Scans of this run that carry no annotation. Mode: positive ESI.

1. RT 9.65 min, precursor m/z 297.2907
mz,intensity
297.290,100
295.266,9
282.284,12
280.260,15
268.148,12
251.101,8
243.172,7
231.101,14
230.986,12
215.130,14
211.173,10
195.059,13
185.161,14
184.891,15
167.078,15
156.983,9
140.106,11
129.100,17
125.131,10
117.953,12
97.105,18
90.975,21

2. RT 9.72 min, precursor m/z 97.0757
mz,intensity
97.075,100
87.279,36

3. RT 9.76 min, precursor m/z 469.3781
mz,intensity
469.381,100
467.541,10
467.489,8
467.416,19
467.375,15
466.707,10
461.256,9
429.165,9
423.205,12
423.128,9
363.350,12
356.981,9
302.934,10
287.186,9
285.154,10
234.146,9
227.225,10
218.914,8
216.923,18
213.924,10
176.075,13
123.117,12

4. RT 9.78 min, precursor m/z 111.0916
mz,intensity
111.111,20
111.091,100
111.068,15
110.073,11

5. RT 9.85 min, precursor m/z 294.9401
mz,intensity
293.210,11
279.136,11
266.254,14
265.252,13
255.008,12
254.281,9
228.960,10
227.964,14
226.953,84
224.073,14
203.175,11
170.963,10
163.072,10
158.965,100
158.942,10
129.114,9
128.111,13
119.100,12
107.973,12
97.103,9
90.976,31
82.946,10

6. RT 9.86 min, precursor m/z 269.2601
mz,intensity
269.261,100
254.135,26
239.214,28
235.035,3
229.171,17
227.256,36
226.255,30
226.150,33
210.100,25
201.134,28
197.164,16
192.202,10
188.127,21
186.128,31
175.087,18
172.082,19
169.083,9
138.903,23
134.997,15
132.990,15
116.990,19

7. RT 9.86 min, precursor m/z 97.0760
mz,intensity
97.076,100
87.429,3

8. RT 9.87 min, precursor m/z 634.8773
mz,intensity
632.827,21
632.552,20
566.891,28
564.456,20
498.935,28
469.142,20
431.914,25
430.913,49
408.280,26
382.278,23
365.118,20
362.931,70
321.153,21
311.279,22
294.939,29
294.867,19
226.952,100
219.058,19
158.962,33
142.106,20
124.090,25
90.976,23

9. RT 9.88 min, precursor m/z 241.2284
mz,intensity
241.228,100
227.114,24
225.129,7
220.009,27
211.133,30
198.220,52
129.100,31
126.145,6
115.081,29
109.100,22
90.935,34
85.097,17
77.014,3

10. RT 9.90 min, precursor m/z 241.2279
mz,intensity
241.230,100
226.070,7
223.149,6
214.142,9
200.115,7
198.222,6
186.878,7
138.882,8
129.096,10
128.951,4
106.957,2
90.978,8

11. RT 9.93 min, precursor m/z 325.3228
mz,intensity
325.323,100
323.323,6
323.269,5
308.182,6
268.155,8
268.132,8
266.124,6
252.117,9
226.252,7
224.101,7
200.152,10
198.112,8
185.170,8
183.208,8
175.092,7
158.960,16
140.115,5
129.096,8
120.984,6
90.976,5
87.054,8
80.958,5

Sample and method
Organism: Homo sapiens
MS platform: maXis
Study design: Skin swabs from Hadza people and from chimpanzees, plus environmental items such as repellents, were profiled by untargeted LC-MS/MS. The design compares skin of different body sites and species against control blanks.
Preparation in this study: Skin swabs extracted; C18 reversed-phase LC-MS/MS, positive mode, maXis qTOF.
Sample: method: C18 reversed-phase, positive mode, maXis; material: skin swab
Title: Skin of the Hadza - C18-LC-MS/MS Positive Polarity
Tags: food, honey, plants, environment
